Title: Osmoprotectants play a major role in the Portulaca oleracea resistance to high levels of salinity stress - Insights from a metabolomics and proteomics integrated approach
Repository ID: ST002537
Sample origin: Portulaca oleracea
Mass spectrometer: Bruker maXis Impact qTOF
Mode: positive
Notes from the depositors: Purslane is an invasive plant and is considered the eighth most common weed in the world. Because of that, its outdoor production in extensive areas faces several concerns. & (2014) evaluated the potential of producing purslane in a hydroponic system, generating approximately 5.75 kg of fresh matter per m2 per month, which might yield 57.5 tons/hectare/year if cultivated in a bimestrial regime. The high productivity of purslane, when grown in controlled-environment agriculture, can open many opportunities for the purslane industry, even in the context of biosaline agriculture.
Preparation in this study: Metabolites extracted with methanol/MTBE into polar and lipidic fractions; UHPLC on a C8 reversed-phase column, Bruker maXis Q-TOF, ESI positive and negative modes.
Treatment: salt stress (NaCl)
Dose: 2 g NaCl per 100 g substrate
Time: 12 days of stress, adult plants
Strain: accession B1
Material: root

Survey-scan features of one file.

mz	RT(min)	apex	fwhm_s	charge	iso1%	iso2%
286.1	1.38	1.2e4	2	-	-	-
286.1	1.40	1.1e4	11	-	-	-
294.9	1.52	3.0e3	4	-	-	-
353.3	1.61	3.7e3	5	1	29	-
286.1	1.62	7.4e3	2	-	-	-
304.3	1.63	5.6e3	5	-	-	-
622.0	1.65	5.0e3	71	-	-	-
294.9	1.65	3.4e3	9	-	-	-
294.9	1.70	3.6e3	7	-	-	-
286.1	1.86	5.8e3	6	-	-	-
381.3	1.88	4.0e3	7	-	-	-
294.9	1.94	3.4e3	12	-	-	-
286.1	1.98	4.0e3	6	-	-	-
392.3	2.01	4.6e3	7	-	-	-
413.3	2.02	2.1e4	6	1	31	7
391.3	2.03	1.6e4	6	-	-	-
429.2	2.04	1.5e4	6	1	26	-
294.9	2.06	3.1e3	11	-	-	-
371.3	2.07	2.8e3	5	1	36	-
286.1	2.12	3.2e3	2	-	-	-
712.5	2.20	5.6e3	7	1	49	20
360.3	2.25	6.6e3	6	1	33	-
376.3	2.25	2.8e3	6	-	-	-
338.3	2.26	2.8e4	6	1	27	4
286.1	2.27	3.4e3	3	1	28	-
568.4	2.31	3.3e3	7	1	59	-
294.9	2.31	3.0e3	7	-	-	-
286.1	2.32	2.7e3	6	-	-	-
530.5	2.35	3.5e3	7	1	52	-
852.6	2.37	4.4e3	6	-	-	-
835.5	2.37	3.9e3	6	-	-	-
309.3	2.38	3.7e3	6	1	26	-
688.5	2.42	4.1e3	6	-	-	-
778.5	2.43	1.3e4	5	1	51	18
585.4	2.43	5.6e3	99	-	-	-
286.1	2.43	3.0e3	19	-	-	-
797.5	2.45	5.5e3	2	-	-	-
719.5	2.46	2.7e3	8	1	61	-
714.5	2.47	1.3e4	7	1	40	13
778.5	2.48	9.6e3	4	-	-	-
813.5	2.50	4.1e3	6	1	59	23
797.5	2.51	8.3e3	5	1	55	18
792.6	2.52	5.3e3	6	1	42	17
415.4	2.56	3.5e3	6	1	42	-
323.1	2.56	2.8e3	9	-	-	-
427.4	2.58	8.0e3	7	1	36	12
963.6	2.64	2.8e3	7	1	56	-
585.4	2.67	1.6e4	3	1	50	-
395.4	2.67	2.3e4	7	1	37	10
597.4	2.68	2.6e4	8	1	39	11
585.4	2.69	2.1e4	5	1	38	-
613.4	2.69	1.5e4	8	1	43	19
592.5	2.69	9.3e3	7	1	48	-
1159.8	2.69	3.5e3	6	1	61	-
580.5	2.71	7.0e3	7	1	44	11
429.4	2.71	3.1e3	8	-	-	-
738.5	2.72	3.6e3	6	1	46	-
782.6	2.72	3.4e3	3	-	-	-
383.4	2.72	2.1e4	7	1	33	-
575.5	2.72	4.2e3	5	1	43	-
601.4	2.73	1.1e4	9	1	39	21
673.5	2.73	3.1e3	8	-	-	-
690.5	2.74	1.6e4	8	1	48	13
415.4	2.75	3.1e3	3	1	27	-
780.6	2.77	3.1e4	8	1	47	15
695.5	2.77	4.4e3	8	-	-	-
427.4	2.77	5.2e3	9	1	43	-
583.4	2.77	2.8e3	5	1	36	-
1194.8	2.79	3.7e3	7	1	83	-
311.3	2.81	3.0e3	6	1	30	-
716.5	2.83	3.0e3	8	-	-	-
815.5	2.85	3.6e3	7	1	52	22
704.5	2.85	2.7e3	8	1	49	-
799.5	2.86	5.7e3	8	1	67	21
409.4	2.86	3.0e3	4	-	-	-
397.4	2.87	2.5e4	2	-	-	-
794.6	2.87	3.9e3	7	1	68	-
1175.9	2.91	4.5e3	7	-	-	-
616.4	2.92	9.2e3	9	-	-	-
449.4	2.92	3.6e3	4	-	-	-
397.4	2.92	3.9e4	3	1	35	7
415.4	2.92	4.9e3	2	-	-	-
425.3	2.93	9.7e3	3	-	-	-
599.4	2.94	3.9e4	9	1	39	11
615.4	2.94	2.2e4	9	-	-	-
594.5	2.94	1.4e4	8	1	45	13
934.6	2.94	4.4e3	7	1	57	21
1176.9	2.94	4.1e3	7	1	44	19
939.6	2.95	6.0e3	6	1	59	-
617.4	2.95	3.8e3	9	1	41	-
415.4	2.96	7.9e3	2	-	-	-
413.3	2.97	5.0e3	8	-	-	-
429.4	2.97	9.3e3	4	-	-	-
425.3	2.99	1.2e4	5	1	34	-
415.4	2.99	1.1e4	4	-	-	-
714.5	3.01	3.6e3	8	-	-	-
429.4	3.02	1.1e4	3	1	33	9
294.9	3.02	3.3e3	3	-	-	-
469.4	3.02	4.9e3	7	1	32	-
416.4	3.02	3.9e3	8	1	21	-
597.4	3.02	3.5e3	7	1	49	-
449.3	3.05	4.3e3	8	1	38	-
465.3	3.05	3.5e3	8	-	-	-
323.1	3.05	2.8e3	8	-	-	-
427.4	3.06	2.7e4	7	1	32	-
294.9	3.08	3.0e3	4	-	-	-
784.6	3.09	4.1e3	2	-	-	-
740.5	3.11	5.1e3	8	1	56	-
756.6	3.12	3.5e4	9	1	53	15
784.6	3.13	6.3e3	2	-	-	-
371.3	3.14	2.8e3	3	-	-	-
323.1	3.15	2.9e3	5	-	-	-
782.6	3.17	5.3e4	10	1	48	14
804.6	3.17	3.8e3	9	1	46	-
307.2	3.19	2.7e3	9	-	-	-
802.6	3.26	3.0e3	8	-	-	-
294.9	3.26	3.0e3	8	1	32	-
801.5	3.28	4.6e3	8	-	-	-
465.4	3.28	4.5e3	7	-	-	-
429.4	3.29	7.1e3	8	1	38	-
796.6	3.29	2.9e3	8	-	-	-
294.9	3.32	3.1e3	6	-	-	-
485.3	3.37	2.9e3	15	-	-	-
718.5	3.45	2.8e3	13	-	-	-
323.1	3.46	3.0e3	9	-	-	-
427.4	3.46	2.9e3	2	-	-	-
427.4	3.50	7.4e3	4	-	-	-
760.6	3.50	6.8e3	3	1	19	-
716.5	3.51	1.0e4	8	1	51	-
465.4	3.51	4.8e3	9	-	-	-
443.4	3.51	3.1e3	8	-	-	-
427.5	3.56	7.2e3	3	1	36	-
780.6	3.56	5.9e3	11	-	-	-
449.4	3.56	3.1e3	7	-	-	-
758.6	3.57	8.7e4	10	1	46	14
781.6	3.60	2.9e3	11	-	-	-
323.1	3.60	2.7e3	8	-	-	-
294.9	3.61	3.3e3	4	-	-	-
760.6	3.64	7.9e3	4	-	-	-
294.9	3.64	3.2e3	5	-	-	-
586.6	3.66	2.9e3	10	1	51	-
784.6	3.71	1.2e4	12	1	55	-
323.1	3.76	3.2e3	2	-	-	-
329.2	3.91	2.8e3	174	-	-	-
294.9	3.91	3.3e3	5	-	-	-
305.1	3.93	5.4e3	148	-	-	-
585.4	3.96	5.4e3	13	-	-	-
323.1	3.96	2.9e3	7	-	-	-
468.3	3.99	3.2e3	9	-	-	-
429.4	4.00	6.5e3	9	-	-	-
430.4	4.00	6.3e3	9	-	-	-
431.4	4.00	6.2e3	9	1	33	11
294.9	4.05	3.1e3	4	-	-	-
816.7	4.05	2.9e3	9	-	-	-
371.3	4.06	3.1e3	5	1	32	-
307.2	4.06	2.7e3	5	-	-	-
838.6	4.09	5.0e3	9	1	52	-
637.5	4.09	3.0e3	6	1	50	-
632.5	4.11	3.3e3	9	1	44	-
653.5	4.11	5.0e3	9	1	44	21
490.4	4.12	3.4e3	10	-	-	-
294.9	4.16	2.9e3	5	-	-	-
489.4	4.17	8.0e3	10	-	-	-
511.4	4.18	4.2e3	10	1	36	-
761.6	4.19	7.0e3	11	-	-	-
760.6	4.21	1.3e4	12	-	-	-
447.3	4.30	3.6e3	221	-	-	-
294.9	4.33	3.4e3	3	-	-	-
453.5	4.36	4.3e3	7	1	46	15
622.0	4.36	2.7e3	12	-	-	-
507.5	4.37	3.0e3	10	1	36	-
294.9	4.37	3.0e3	5	-	-	-
323.1	4.37	2.7e3	7	-	-	-
371.3	4.38	2.8e3	6	-	-	-
455.5	4.45	8.2e3	4	-	-	-
493.4	4.45	2.8e3	11	-	-	-
786.6	4.46	1.2e4	14	1	50	18
323.1	4.46	3.0e3	4	1	28	-
455.5	4.52	9.8e3	3	1	37	11
477.5	4.53	3.3e3	10	1	45	-
702.4	4.56	4.4e3	9	1	43	-
294.9	4.56	2.8e3	3	-	-	-
681.5	4.56	8.1e3	10	1	29	-
663.5	4.58	3.7e4	10	1	44	13
701.4	4.58	8.3e3	8	-	-	-
680.5	4.59	1.5e4	10	-	-	-
685.4	4.59	6.2e3	10	1	60	18
701.4	4.61	6.1e3	2	-	-	-
613.5	4.66	4.4e3	10	1	56	-
622.0	4.66	3.0e3	16	-	-	-
608.5	4.66	3.3e3	10	1	56	-
629.5	4.67	5.9e3	9	1	42	19
655.5	4.71	6.3e3	7	-	-	-
639.5	4.73	5.2e3	10	1	49	-
634.5	4.74	5.4e3	10	1	49	19
656.5	4.75	3.6e3	10	1	41	-
409.3	4.76	2.8e3	4	-	-	-
323.1	4.76	2.8e3	2	-	-	-
447.3	4.78	3.7e3	3	-	-	-
371.3	4.78	3.2e3	7	-	-	-
585.4	4.80	5.8e3	101	-	-	-
294.9	4.82	3.0e3	2	-	-	-
409.3	4.84	3.6e3	6	1	37	-
447.3	4.84	2.7e3	2	-	-	-
763.6	4.85	3.2e4	2	-	-	-
762.6	4.87	1.4e5	2	1	52	-
762.6	4.93	2.8e5	2	1	42	13
371.3	4.95	2.8e3	8	-	-	-
323.1	4.96	3.1e3	3	-	-	-
762.6	4.98	3.9e5	5	1	39	10
784.6	4.99	1.8e4	8	1	50	-
920.6	4.99	5.0e3	13	-	-	-
800.6	4.99	3.6e3	14	1	63	-
763.6	5.00	1.5e5	6	-	-	-
852.6	5.00	4.6e3	12	1	56	25
383.4	5.05	5.1e3	9	-	-	-
395.4	5.05	2.8e3	10	-	-	-
762.6	5.05	2.8e5	2	-	-	-
844.7	5.07	1.0e4	10	1	57	19
866.7	5.09	9.1e3	11	1	63	21
421.3	5.10	3.5e3	11	1	25	-
323.1	5.10	3.1e3	11	-	-	-
762.6	5.12	1.6e5	2	1	49	-
399.4	5.13	2.2e4	11	1	36	-
433.3	5.13	6.5e3	11	1	42	-
449.3	5.13	5.6e3	10	-	-	-
411.4	5.15	5.1e4	10	1	33	7
294.9	5.20	3.0e3	7	-	-	-
473.4	5.22	2.7e4	6	-	-	-
409.4	5.24	3.3e3	6	-	-	-
525.4	5.25	8.9e3	11	1	46	11
427.4	5.25	5.7e3	11	1	45	-
503.4	5.25	2.6e4	10	1	39	10
997.8	5.26	2.7e3	9	1	68	-
541.4	5.27	5.6e3	10	-	-	-
313.3	5.27	3.2e3	3	-	-	-
323.1	5.27	3.0e3	4	-	-	-
473.4	5.28	3.0e4	5	1	40	8
495.4	5.28	1.5e4	11	1	38	10
517.4	5.28	4.4e3	12	1	44	-
511.4	5.29	6.9e3	10	1	40	14
622.0	5.29	3.7e3	38	-	-	-
922.0	5.30	3.4e3	183	-	-	-
294.9	5.31	3.0e3	4	-	-	-
338.3	5.31	2.9e3	5	-	-	-
762.6	5.34	3.8e4	8	-	-	-
313.3	5.34	3.3e3	6	1	31	-
631.5	5.35	1.3e4	10	1	39	24
615.5	5.35	1.4e4	10	1	39	13
610.5	5.35	1.2e4	10	1	39	13
397.4	5.35	3.7e3	2	-	-	-
447.3	5.36	4.0e3	414	-	-	-
323.1	5.37	3.3e3	3	-	-	-
397.4	5.39	6.7e3	2	-	-	-
371.3	5.40	2.8e3	4	-	-	-
294.9	5.43	3.0e3	6	-	-	-
547.4	5.44	7.2e3	309	-	-	-
323.1	5.45	3.0e3	4	-	-	-
763.6	5.45	1.2e4	11	-	-	-
569.4	5.47	5.3e3	528	-	-	-
294.9	5.47	3.2e3	2	-	-	-
397.4	5.50	9.8e3	8	1	36	-
413.4	5.50	1.6e4	8	-	-	-
305.1	5.51	6.5e3	125	1	24	-
762.6	5.52	1.8e4	10	-	-	-
307.2	5.57	2.7e3	10	-	-	-
323.1	5.58	3.0e3	3	-	-	-
414.4	5.61	6.2e3	12	1	26	-
435.4	5.61	3.6e3	12	1	39	-
451.3	5.61	2.7e3	11	1	27	-
294.9	5.65	2.8e3	4	-	-	-
762.6	5.68	1.2e4	3	-	-	-
323.1	5.70	3.5e3	2	-	-	-
762.6	5.71	1.0e4	8	-	-	-
323.1	5.74	3.1e3	11	-	-	-
294.9	5.75	3.3e3	9	-	-	-
469.3	5.79	3.1e3	559	-	-	-
586.4	5.84	3.0e3	413	-	-	-
371.3	5.91	2.7e3	2	-	-	-
622.0	5.95	3.6e3	91	-	-	-
323.1	5.95	3.3e3	3	-	-	-
762.6	5.99	6.7e3	13	-	-	-
294.9	6.03	3.5e3	8	-	-	-
371.3	6.03	2.9e3	4	-	-	-
323.1	6.05	2.8e3	3	-	-	-
295.0	6.07	3.2e3	2	-	-	-
294.9	6.10	2.9e3	2	-	-	-
585.4	6.11	6.6e3	149	-	-	-
371.3	6.13	2.7e3	14	-	-	-
294.9	6.14	2.9e3	4	1	28	-
762.6	6.17	4.8e3	3	-	-	-
790.6	6.18	3.2e3	15	-	-	-
294.9	6.20	2.9e3	4	-	-	-
323.1	6.22	3.0e3	5	1	34	-
294.9	6.25	2.7e3	5	1	24	-
762.6	6.29	4.4e3	11	-	-	-
894.7	6.29	3.7e3	10	1	59	29
294.9	6.35	3.0e3	6	-	-	-
323.1	6.36	3.0e3	13	-	-	-
294.9	6.46	3.5e3	5	-	-	-
762.6	6.50	3.9e3	6	-	-	-
294.9	6.57	3.0e3	5	-	-	-
762.6	6.59	3.2e3	10	-	-	-
323.1	6.60	2.7e3	5	-	-	-
553.4	6.61	3.3e3	13	-	-	-
567.4	6.64	3.3e3	13	-	-	-
294.9	6.64	2.9e3	8	-	-	-
531.4	6.64	7.9e3	12	1	39	14
545.5	6.65	6.1e3	13	1	46	-
323.1	6.65	2.7e3	7	-	-	-
501.4	6.67	1.0e4	12	1	41	9
523.4	6.70	5.2e3	12	-	-	-
294.9	6.74	2.7e3	3	-	-	-
294.9	6.80	3.1e3	2	-	-	-
684.7	6.81	2.9e3	11	-	-	-
323.1	6.88	2.8e3	6	-	-	-
294.9	6.89	3.3e3	6	-	-	-
323.1	6.99	2.9e3	5	-	-	-
294.9	7.00	3.1e3	5	-	-	-
323.1	7.04	3.2e3	5	-	-	-
371.3	7.05	2.9e3	6	-	-	-
295.0	7.09	3.8e3	4	-	-	-
323.1	7.19	3.0e3	8	-	-	-
323.1	7.24	2.8e3	4	-	-	-
371.3	7.24	3.0e3	13	1	30	-
294.9	7.29	2.9e3	4	-	-	-
371.3	7.35	2.9e3	2	-	-	-
294.9	7.37	3.1e3	8	1	24	-
323.1	7.39	3.1e3	3	-	-	-
323.1	7.44	2.9e3	2	-	-	-
294.9	7.49	3.1e3	4	-	-	-
323.1	7.52	3.3e3	5	-	-	-
294.9	7.67	3.2e3	9	-	-	-
323.1	7.67	3.0e3	8	-	-	-
371.3	7.67	3.0e3	6	-	-	-
294.9	7.73	3.5e3	6	-	-	-
371.3	7.75	2.9e3	12	-	-	-
294.9	7.98	3.0e3	3	-	-	-
323.1	7.98	2.9e3	2	-	-	-
485.3	8.07	2.8e3	364	-	-	-
323.1	8.12	3.1e3	7	-	-	-
294.9	8.15	3.3e3	14	-	-	-
471.8	8.15	2.7e3	5	-	-	-
585.4	8.18	5.8e3	6	-	-	-
622.0	8.20	3.1e3	79	-	-	-
573.5	8.24	8.7e3	15	-	-	-
595.5	8.24	4.0e3	16	1	48	19
922.0	8.24	2.7e3	3	-	-	-
559.5	8.27	4.8e3	14	1	49	-
574.5	8.27	3.3e3	14	-	-	-
622.0	8.30	3.1e3	16	-	-	-
922.0	8.32	2.8e3	4	-	-	-
529.5	8.34	4.0e3	13	1	40	-
371.3	8.35	2.7e3	7	-	-	-
323.1	8.36	2.8e3	4	-	-	-
294.9	8.39	3.2e3	10	1	21	-
294.9	8.41	2.8e3	2	1	24	-
294.9	8.53	3.0e3	6	-	-	-
922.0	8.58	3.3e3	15	1	40	-
371.3	8.59	2.9e3	14	-	-	-
323.1	8.60	3.3e3	4	-	-	-
294.9	8.62	3.5e3	4	1	17	-
371.3	8.63	3.2e3	2	-	-	-
323.1	8.66	3.3e3	2	-	-	-
294.9	8.70	3.4e3	6	-	-	-
323.1	8.75	3.1e3	5	-	-	-
922.0	8.77	2.9e3	13	-	-	-
294.9	8.81	3.2e3	5	-	-	-
323.1	8.85	3.0e3	4	-	-	-
323.1	8.89	3.1e3	3	-	-	-
622.0	8.92	3.3e3	115	-	-	-
323.2	9.00	2.9e3	7	-	-	-
471.8	9.09	3.1e3	5	-	-	-
371.3	9.09	2.7e3	4	-	-	-
323.1	9.10	3.3e3	4	1	23	-
294.9	9.12	2.8e3	5	-	-	-
371.3	9.15	2.9e3	5	-	-	-
294.9	9.21	2.9e3	4	-	-	-
323.1	9.24	2.9e3	8	-	-	-
323.1	9.35	3.1e3	8	-	-	-
294.9	9.38	3.2e3	3	-	-	-
371.3	9.38	2.7e3	4	-	-	-
305.1	9.41	6.4e3	164	-	-	-
294.9	9.44	3.0e3	6	-	-	-
323.1	9.47	2.8e3	3	-	-	-
323.1	9.52	2.8e3	2	-	-	-
371.3	9.56	2.9e3	7	-	-	-
447.4	9.57	3.1e3	14	1	42	-
442.5	9.58	3.0e3	5	-	-	-
294.9	9.59	3.1e3	2	1	23	-
323.1	9.59	3.1e3	9	-	-	-
547.4	9.60	6.0e3	28	-	-	-
294.9	9.66	2.9e3	4	-	-	-
585.4	9.75	6.5e3	162	-	-	-
294.9	9.75	2.9e3	9	-	-	-
371.3	9.76	2.8e3	8	-	-	-
371.3	9.82	2.7e3	4	-	-	-
323.1	9.84	3.1e3	8	-	-	-
371.3	9.90	2.7e3	5	-	-	-
323.1	9.95	2.9e3	5	-	-	-
